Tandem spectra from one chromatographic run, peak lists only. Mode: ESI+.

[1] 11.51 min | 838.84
big peaks (above 50% of base peak): 226.95. mid-size peaks (15-50%): 702.86 / 634.87 / 567.89 / 566.88 / 498.89 / 430.91 / 362.93 / 158.96. small peaks (below 15%): 836.75 / 792.59 / 783.78 / 770.85 / 753.34 / 725.71 / 716.81 / 704.79 / 703.87 / 634.95 / 588.25 / 566.76 / 565.27 / 530.83 / 496.93 / 463.95 / 433.85 / 347.62 / 328.26 / 315.19 / 309.21 / 227.95 / 202.51 / 164.92 / 153.97 / 152.05 / 146.91.

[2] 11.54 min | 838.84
big peaks (above 50% of base peak): 566.88 / 226.95. mid-size peaks (15-50%): 702.87 / 634.87 / 498.90 / 430.91 / 362.92 / 227.95 / 158.96. small peaks (below 15%): 838.70 / 822.22 / 785.71 / 737.90 / 704.62 / 703.87 / 612.73 / 588.47 / 586.46 / 585.45 / 584.25 / 583.25 / 567.88 / 557.24 / 538.77 / 527.77 / 452.51 / 429.33 / 418.30 / 379.22 / 363.93 / 289.17 / 261.15 / 224.97 / 175.12 / 159.00 / 135.00.

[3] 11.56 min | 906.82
big peaks (above 50% of base peak): 226.95. mid-size peaks (15-50%): 770.83 / 634.88 / 566.89 / 362.92 / 294.94. small peaks (below 15%): 906.52 / 903.55 / 872.58 / 838.82 / 834.85 / 785.47 / 771.84 / 704.88 / 702.87 / 643.54 / 623.71 / 608.89 / 582.21 / 564.27 / 554.92 / 522.21 / 521.23 / 507.20 / 501.92 / 498.90 / 494.24 / 434.90 / 430.91 / 359.22 / 271.13 / 252.87 / 227.95 / 151.08 / 99.12 / 51.22.

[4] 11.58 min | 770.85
big peaks (above 50% of base peak): 226.95. mid-size peaks (15-50%): 566.89 / 498.90 / 430.92 / 158.96. small peaks (below 15%): 770.85 / 767.52 / 767.48 / 739.14 / 704.63 / 702.85 / 701.42 / 687.61 / 665.56 / 635.50 / 634.88 / 627.85 / 584.37 / 544.38 / 540.90 / 531.45 / 503.37 / 499.90 / 494.39 / 462.37 / 448.36 / 434.20 / 432.93 / 431.91 / 404.95 / 397.67 / 362.92 / 299.20 / 294.94 / 221.11 / 216.92.

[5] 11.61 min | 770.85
big peaks (above 50% of base peak): 226.95. mid-size peaks (15-50%): 566.89 / 498.90 / 430.92 / 362.93 / 158.96. small peaks (below 15%): 770.84 / 768.47 / 768.39 / 767.69 / 767.61 / 766.65 / 705.61 / 703.61 / 637.53 / 634.88 / 567.89 / 502.89 / 499.91 / 493.40 / 480.57 / 427.14 / 404.92 / 363.94 / 325.53 / 315.38 / 294.94 / 294.89 / 235.14 / 228.95 / 227.95 / 222.15 / 119.06.

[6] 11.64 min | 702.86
big peaks (above 50% of base peak): 430.91 / 226.95. mid-size peaks (15-50%): 699.49 / 498.90 / 362.92 / 226.98 / 158.96. small peaks (below 15%): 702.92 / 702.52 / 700.01 / 699.57 / 699.00 / 697.82 / 631.52 / 629.48 / 620.90 / 609.50 / 569.92 / 566.89 / 556.86 / 552.23 / 532.36 / 499.91 / 495.57 / 466.55 / 445.29 / 433.92 / 432.93 / 431.92 / 426.08 / 353.10 / 292.96 / 232.93 / 227.96 / 216.93 / 191.03.

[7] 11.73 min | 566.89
big peaks (above 50% of base peak): 431.02 / 363.02 / 227.01. mid-size peaks (15-50%): 295.01 / 159.00. small peaks (below 15%): 567.03 / 566.76 / 564.78 / 564.75 / 563.67 / 550.69 / 548.74 / 533.02 / 523.68 / 522.70 / 499.03 / 497.15 / 481.22 / 464.35 / 432.02 / 430.09 / 409.54 / 381.41 / 365.03 / 364.02 / 332.94 / 311.29 / 300.38 / 297.02 / 282.38 / 235.20 / 228.05 / 228.01 / 160.01 / 145.02 / 118.85.

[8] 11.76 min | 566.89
big peaks (above 50% of base peak): 431.02 / 363.02 / 227.01. mid-size peaks (15-50%): 295.01 / 159.00. small peaks (below 15%): 566.77 / 564.75 / 564.01 / 563.99 / 563.49 / 547.68 / 533.44 / 502.43 / 464.65 / 450.93 / 433.04 / 432.03 / 398.49 / 397.49 / 394.55 / 365.02 / 364.02 / 363.07 / 330.93 / 296.02 / 284.37 / 268.38 / 254.31 / 228.01 / 226.66 / 175.19 / 172.16 / 170.24 / 161.65 / 145.02 / 91.00.

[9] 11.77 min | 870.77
big peaks (above 50% of base peak): 227.01. mid-size peaks (15-50%): 868.75 / 703.05 / 635.03 / 567.03 / 499.03 / 431.02 / 363.02 / 159.00. small peaks (below 15%): 871.01 / 870.93 / 870.81 / 867.75 / 866.71 / 771.03 / 745.07 / 704.58 / 640.71 / 636.04 / 617.71 / 567.14 / 556.38 / 495.69 / 391.37 / 367.62 / 320.94 / 317.30 / 295.02 / 263.18 / 234.24 / 230.98 / 229.01 / 228.01 / 201.00 / 149.06 / 88.58.

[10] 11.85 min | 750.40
big peaks (above 50% of base peak): 710.39 / 709.38. mid-size peaks (15-50%): 746.84 / 712.38 / 711.37 / 693.34 / 498.31 / 497.31. small peaks (below 15%): 750.50 / 747.86 / 747.82 / 747.63 / 747.58 / 747.18 / 714.25 / 713.40 / 694.34 / 693.18 / 685.43 / 628.91 / 624.84 / 553.49 / 522.59 / 469.27 / 335.07 / 285.56 / 279.10 / 275.25 / 270.98 / 268.27 / 256.30 / 255.29 / 226.95 / 202.04 / 176.95 / 115.04.

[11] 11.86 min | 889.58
big peaks (above 50% of base peak): 889.58. mid-size peaks (15-50%): 753.54 / 611.29 / 610.27 / 226.95. small peaks (below 15%): 889.79 / 889.68 / 887.70 / 887.65 / 887.56 / 886.70 / 886.66 / 885.71 / 885.56 / 767.95 / 754.54 / 665.13 / 635.44 / 612.29 / 611.59 / 593.27 / 583.88 / 568.30 / 567.30 / 566.89 / 566.29 / 561.48 / 538.25 / 537.25 / 498.90 / 493.27 / 465.23 / 430.92 / 362.92 / 199.35 / 158.97.

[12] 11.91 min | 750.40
big peaks (above 50% of base peak): 711.38 / 709.38. mid-size peaks (15-50%): 712.38 / 710.38. small peaks (below 15%): 750.60 / 750.51 / 747.85 / 746.85 / 714.39 / 713.39 / 708.49 / 695.34 / 695.22 / 693.35 / 681.43 / 637.28 / 525.34 / 498.32 / 497.31 / 494.56 / 490.18 / 470.29 / 469.28 / 466.52 / 458.26 / 422.20 / 341.31 / 323.15 / 313.28 / 257.25 / 239.23 / 226.95 / 158.37 / 137.14 / 127.04 / 123.11.

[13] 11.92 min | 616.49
big peaks (above 50% of base peak): 616.49 / 360.25. mid-size peaks (15-50%): 379.27 / 378.26 / 361.25 / 158.12 / 140.11. small peaks (below 15%): 616.66 / 616.62 / 614.62 / 614.52 / 614.42 / 613.63 / 613.53 / 613.49 / 566.89 / 552.05 / 546.41 / 516.52 / 362.27 / 342.10 / 338.27 / 318.64 / 227.95 / 226.95 / 192.10 / 181.16 / 180.10 / 165.13 / 158.96 / 158.15 / 158.07 / 141.11 / 112.11.

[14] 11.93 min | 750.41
big peaks (above 50% of base peak): 711.38 / 709.38. mid-size peaks (15-50%): 712.38 / 710.38. small peaks (below 15%): 750.52 / 750.40 / 748.86 / 747.85 / 746.85 / 746.49 / 713.39 / 712.49 / 710.48 / 709.48 / 709.29 / 696.36 / 695.34 / 694.34 / 693.35 / 685.44 / 664.94 / 662.54 / 618.39 / 613.48 / 525.34 / 497.31 / 494.57 / 469.28 / 466.54 / 401.22 / 362.93 / 321.26 / 254.88 / 226.95 / 158.96 / 117.79.

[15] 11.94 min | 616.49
big peaks (above 50% of base peak): 616.49 / 360.25. mid-size peaks (15-50%): 378.26 / 361.25 / 338.27 / 158.12. small peaks (below 15%): 616.62 / 614.48 / 613.55 / 613.49 / 584.88 / 413.30 / 409.70 / 355.94 / 346.20 / 342.85 / 339.27 / 310.91 / 275.17 / 227.97 / 226.95 / 181.10 / 180.10 / 163.18 / 163.15 / 162.08 / 159.12 / 158.96 / 142.02 / 141.92 / 140.11 / 130.62 / 126.14 / 112.11 / 108.08 / 99.08.

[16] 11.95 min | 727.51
big peaks (above 50% of base peak): 686.44 / 685.43. mid-size peaks (15-50%): 727.51 / 687.45 / 226.95. small peaks (below 15%): 727.68 / 725.68 / 725.49 / 724.53 / 724.43 / 722.96 / 686.28 / 685.54 / 670.75 / 662.60 / 643.41 / 643.38 / 621.85 / 621.45 / 599.15 / 592.83 / 589.87 / 524.82 / 513.32 / 488.87 / 456.83 / 435.90 / 430.91 / 400.37 / 357.14 / 313.27 / 294.93 / 285.23 / 216.93 / 158.96 / 136.74.

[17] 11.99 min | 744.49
big peaks (above 50% of base peak): 709.38. mid-size peaks (15-50%): 744.83 / 744.49 / 430.92 / 226.95. small peaks (below 15%): 742.70 / 742.66 / 741.98 / 741.82 / 741.56 / 729.60 / 715.93 / 674.66 / 674.62 / 617.51 / 613.48 / 610.89 / 610.84 / 507.13 / 475.97 / 471.14 / 444.32 / 404.83 / 401.07 / 396.90 / 390.28 / 389.17 / 362.93 / 337.86 / 336.93 / 200.96 / 194.35 / 184.89 / 149.11 / 147.05 / 144.11.

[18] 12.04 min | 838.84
big peaks (above 50% of base peak): 226.95. mid-size peaks (15-50%): 634.88 / 566.89 / 430.92 / 362.93 / 158.97. small peaks (below 15%): 838.89 / 838.83 / 838.69 / 838.57 / 832.25 / 770.84 / 768.58 / 724.95 / 703.88 / 702.86 / 686.15 / 661.71 / 633.90 / 586.47 / 585.27 / 535.25 / 516.10 / 431.91 / 411.93 / 382.31 / 305.16 / 298.92 / 294.94 / 293.97 / 219.21 / 207.10 / 149.13 / 146.12 / 140.96 / 52.55.

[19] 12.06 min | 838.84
big peaks (above 50% of base peak): 702.86 / 226.95. mid-size peaks (15-50%): 703.86 / 634.88 / 566.89 / 430.91 / 362.93 / 294.94 / 158.96. small peaks (below 15%): 838.55 / 817.69 / 784.31 / 771.47 / 771.00 / 770.86 / 739.54 / 644.61 / 583.46 / 582.42 / 567.90 / 552.52 / 542.74 / 542.43 / 498.89 / 428.95 / 364.93 / 358.12 / 316.19 / 315.20 / 289.14 / 278.24 / 268.96 / 240.06 / 228.96 / 154.07 / 51.93.

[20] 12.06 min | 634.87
big peaks (above 50% of base peak): 362.93 / 226.95. mid-size peaks (15-50%): 430.91 / 158.96. small peaks (below 15%): 634.74 / 632.58 / 632.33 / 631.52 / 631.41 / 620.60 / 611.89 / 598.91 / 566.90 / 566.87 / 537.56 / 536.95 / 498.90 / 432.90 / 431.91 / 382.89 / 363.94 / 352.36 / 337.26 / 298.97 / 294.94 / 247.20 / 240.27 / 236.23 / 227.96 / 227.13 / 226.98 / 156.99 / 156.95 / 151.07 / 90.98.

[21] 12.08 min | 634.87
big peaks (above 50% of base peak): 430.92 / 362.93 / 226.95. mid-size peaks (15-50%): 498.90 / 158.97. small peaks (below 15%): 634.86 / 634.55 / 632.58 / 632.52 / 631.58 / 601.55 / 599.87 / 599.41 / 598.41 / 566.89 / 500.96 / 499.91 / 498.99 / 497.88 / 497.28 / 432.92 / 431.91 / 367.37 / 365.92 / 363.93 / 361.74 / 335.22 / 318.18 / 295.94 / 294.94 / 273.28 / 228.95 / 227.95 / 188.91 / 159.97 / 90.97.

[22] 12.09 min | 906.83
big peaks (above 50% of base peak): 226.95. mid-size peaks (15-50%): 904.56 / 903.56 / 770.85 / 702.87 / 634.87 / 566.89 / 430.91 / 362.92 / 294.94 / 158.96 / 90.98. small peaks (below 15%): 906.56 / 905.04 / 836.72 / 635.88 / 627.26 / 625.26 / 608.25 / 599.18 / 584.50 / 571.43 / 567.90 / 538.25 / 498.90 / 495.57 / 485.22 / 465.23 / 439.14 / 435.17 / 375.25 / 266.15 / 227.96 / 219.13 / 146.12 / 111.11.

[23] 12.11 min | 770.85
big peaks (above 50% of base peak): 498.90 / 226.95. mid-size peaks (15-50%): 702.87 / 634.88 / 566.89 / 430.92 / 362.93 / 158.96. small peaks (below 15%): 770.85 / 770.63 / 768.67 / 767.55 / 767.48 / 766.66 / 747.51 / 728.51 / 636.99 / 635.89 / 568.91 / 567.89 / 549.10 / 530.14 / 500.92 / 499.90 / 496.93 / 473.07 / 432.94 / 417.01 / 363.93 / 360.96 / 320.87 / 227.95 / 220.91 / 179.12 / 162.13 / 54.07.

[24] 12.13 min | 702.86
big peaks (above 50% of base peak): 430.91 / 226.95. mid-size peaks (15-50%): 702.86 / 566.89 / 498.90 / 363.93 / 362.93 / 158.96. small peaks (below 15%): 702.78 / 702.62 / 702.58 / 700.71 / 699.65 / 699.57 / 698.98 / 687.43 / 634.87 / 567.89 / 499.90 / 498.74 / 495.81 / 468.09 / 466.54 / 434.89 / 432.93 / 431.92 / 430.25 / 429.97 / 427.13 / 385.14 / 346.16 / 345.16 / 305.06 / 295.09 / 294.94 / 227.95.

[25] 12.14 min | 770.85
big peaks (above 50% of base peak): 226.95. mid-size peaks (15-50%): 566.89 / 498.90 / 430.91 / 362.92 / 158.96. small peaks (below 15%): 770.86 / 770.51 / 767.74 / 767.64 / 767.46 / 737.47 / 710.38 / 705.62 / 704.62 / 702.87 / 653.59 / 634.88 / 568.92 / 568.89 / 566.83 / 529.15 / 474.07 / 470.35 / 431.92 / 412.36 / 401.21 / 363.93 / 294.95 / 269.22 / 245.37 / 235.14 / 229.74 / 216.93 / 195.00 / 159.97.

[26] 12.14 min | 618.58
big peaks (above 50% of base peak): 618.58. mid-size peaks (15-50%): 616.56 / 616.49 / 602.58 / 264.27. small peaks (below 15%): 618.48 / 618.42 / 615.60 / 615.54 / 613.33 / 605.60 / 593.68 / 584.38 / 582.40 / 570.83 / 469.43 / 466.53 / 430.92 / 418.41 / 400.21 / 378.27 / 362.94 / 361.25 / 360.25 / 339.27 / 338.27 / 326.87 / 273.15 / 271.62 / 262.26 / 252.27 / 242.93 / 158.96 / 158.12 / 140.11 / 77.43.

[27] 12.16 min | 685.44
big peaks (above 50% of base peak): 685.44. small peaks (below 15%): 226.95.

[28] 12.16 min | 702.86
big peaks (above 50% of base peak): 430.91 / 226.95. mid-size peaks (15-50%): 498.90 / 362.92 / 294.94 / 158.96. small peaks (below 15%): 702.88 / 702.68 / 702.59 / 700.53 / 700.47 / 699.62 / 699.57 / 665.44 / 663.46 / 634.91 / 570.39 / 499.91 / 495.31 / 455.32 / 437.19 / 434.84 / 431.92 / 430.80 / 402.23 / 377.36 / 361.14 / 352.27 / 345.17 / 289.10 / 282.28 / 217.13 / 189.37 / 160.97 / 159.97 / 90.99.

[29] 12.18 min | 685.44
big peaks (above 50% of base peak): 685.43.

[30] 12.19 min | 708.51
big peaks (above 50% of base peak): 708.51 / 663.45 / 495.26. mid-size peaks (15-50%): 665.45 / 664.45 / 607.38 / 552.33 / 551.32 / 496.26 / 439.20. small peaks (below 15%): 708.76 / 706.57 / 706.48 / 705.62 / 705.48 / 664.59 / 664.54 / 632.13 / 608.40 / 574.16 / 553.36 / 497.27 / 495.80 / 472.91 / 456.84 / 440.21 / 438.15 / 432.90 / 404.95 / 386.93 / 371.16 / 302.18 / 301.16 / 266.98 / 226.95 / 200.95.

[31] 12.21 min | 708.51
big peaks (above 50% of base peak): 708.51 / 663.45. mid-size peaks (15-50%): 664.45 / 551.33 / 495.26. small peaks (below 15%): 706.14 / 705.61 / 705.46 / 704.87 / 704.62 / 669.47 / 667.40 / 665.45 / 644.64 / 608.39 / 607.39 / 554.36 / 552.33 / 500.48 / 498.91 / 497.28 / 496.27 / 472.89 / 457.76 / 441.20 / 440.13 / 439.20 / 438.14 / 437.15 / 434.94 / 379.93 / 362.93 / 301.20 / 294.94 / 226.95 / 225.98.

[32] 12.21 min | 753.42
big peaks (above 50% of base peak): 711.38 / 710.38 / 709.38 / 685.43. mid-size peaks (15-50%): 712.38 / 687.44 / 686.44. small peaks (below 15%): 753.65 / 753.55 / 753.42 / 750.51 / 750.41 / 727.46 / 726.46 / 713.38 / 711.68 / 711.60 / 709.59 / 701.66 / 696.37 / 695.35 / 694.35 / 691.39 / 670.60 / 618.58 / 528.52 / 478.23 / 430.91 / 388.86 / 362.93 / 320.88 / 318.05 / 302.12 / 267.19 / 226.95 / 94.09.

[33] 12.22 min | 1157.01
big peaks (above 50% of base peak): 494.56. mid-size peaks (15-50%): 495.57 / 226.95. small peaks (below 15%): 1157.00 / 1154.78 / 1136.81 / 1121.32 / 1058.75 / 990.82 / 910.96 / 909.74 / 883.63 / 846.45 / 822.84 / 800.68 / 702.85 / 686.43 / 685.58 / 685.44 / 619.22 / 556.88 / 498.89 / 496.58 / 494.63 / 493.23 / 487.80 / 430.92 / 389.85 / 369.16 / 362.96 / 362.92 / 294.94 / 242.92 / 242.29 / 227.95 / 78.51.

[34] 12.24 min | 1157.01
big peaks (above 50% of base peak): 494.56. mid-size peaks (15-50%): 1157.00 / 685.43 / 495.57 / 226.95. small peaks (below 15%): 1152.79 / 1108.75 / 889.45 / 818.50 / 798.93 / 671.99 / 651.85 / 611.89 / 610.26 / 570.87 / 567.89 / 566.90 / 501.22 / 498.90 / 497.50 / 496.57 / 494.66 / 493.57 / 492.55 / 479.24 / 473.84 / 465.46 / 447.91 / 430.91 / 373.88 / 362.93 / 352.90 / 331.09 / 269.08 / 242.92 / 158.97.

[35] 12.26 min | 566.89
big peaks (above 50% of base peak): 362.93 / 226.95. mid-size peaks (15-50%): 566.63 / 498.90 / 430.92 / 294.93 / 158.96. small peaks (below 15%): 564.69 / 563.64 / 534.37 / 530.52 / 520.60 / 511.58 / 510.56 / 466.54 / 464.51 / 432.92 / 431.92 / 368.40 / 363.93 / 298.92 / 295.10 / 294.27 / 251.01 / 227.96 / 201.16 / 200.95.

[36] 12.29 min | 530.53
big peaks (above 50% of base peak): 530.53. mid-size peaks (15-50%): 226.95. small peaks (below 15%): 530.91 / 530.37 / 530.34 / 528.54 / 528.32 / 528.21 / 525.20 / 505.53 / 497.81 / 492.55 / 490.94 / 482.26 / 481.86 / 459.32 / 447.77 / 430.91 / 412.72 / 404.27 / 395.24 / 393.08 / 379.39 / 363.92 / 362.92 / 326.89 / 279.29 / 242.92 / 227.96 / 205.14 / 200.95 / 158.96 / 90.97.

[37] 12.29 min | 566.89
big peaks (above 50% of base peak): 362.92 / 226.95. mid-size peaks (15-50%): 430.91 / 294.94 / 158.96. small peaks (below 15%): 566.87 / 566.62 / 565.12 / 564.64 / 563.38 / 531.28 / 530.54 / 521.58 / 510.57 / 509.55 / 507.58 / 500.97 / 498.89 / 432.91 / 431.92 / 397.43 / 364.93 / 363.93 / 332.86 / 296.95 / 295.94 / 282.31 / 271.88 / 269.30 / 255.30 / 230.94 / 227.95 / 190.41 / 159.96 / 152.38 / 90.98.

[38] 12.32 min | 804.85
big peaks (above 50% of base peak): 146.15. mid-size peaks (15-50%): 499.02 / 431.02 / 363.01 / 227.01 / 147.16. small peaks (below 15%): 802.93 / 802.08 / 697.02 / 664.61 / 637.04 / 635.02 / 563.49 / 551.01 / 538.09 / 501.02 / 500.04 / 470.93 / 466.47 / 466.34 / 465.33 / 443.43 / 364.01 / 346.27 / 325.30 / 301.21 / 299.04 / 295.01 / 288.21 / 270.62 / 266.02 / 242.99 / 159.00 / 137.14 / 65.76 / 45.82.

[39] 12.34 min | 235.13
big peaks (above 50% of base peak): 235.19. small peaks (below 15%): 235.52 / 235.46 / 235.23 / 222.94 / 197.41 / 193.17 / 187.92 / 136.09 / 54.56.

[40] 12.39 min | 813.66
big peaks (above 50% of base peak): 813.66. mid-size peaks (15-50%): 226.95. small peaks (below 15%): 813.82 / 813.57 / 811.54 / 811.35 / 780.77 / 770.86 / 680.61 / 643.11 / 642.12 / 629.85 / 588.46 / 585.44 / 557.43 / 554.94 / 540.94 / 514.87 / 507.13 / 430.91 / 404.92 / 363.93 / 362.93 / 349.20 / 308.24 / 294.95 / 294.10 / 293.20 / 291.20 / 262.18 / 249.10 / 242.92 / 154.13 / 150.13 / 146.12 / 109.10.

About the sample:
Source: Cyanobacteria
Acquired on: maXis
Preparation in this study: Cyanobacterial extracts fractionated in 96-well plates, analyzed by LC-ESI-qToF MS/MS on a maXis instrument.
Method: LC-ESI-qToF MS/MS, maXis
Dataset: Cyanobacteria
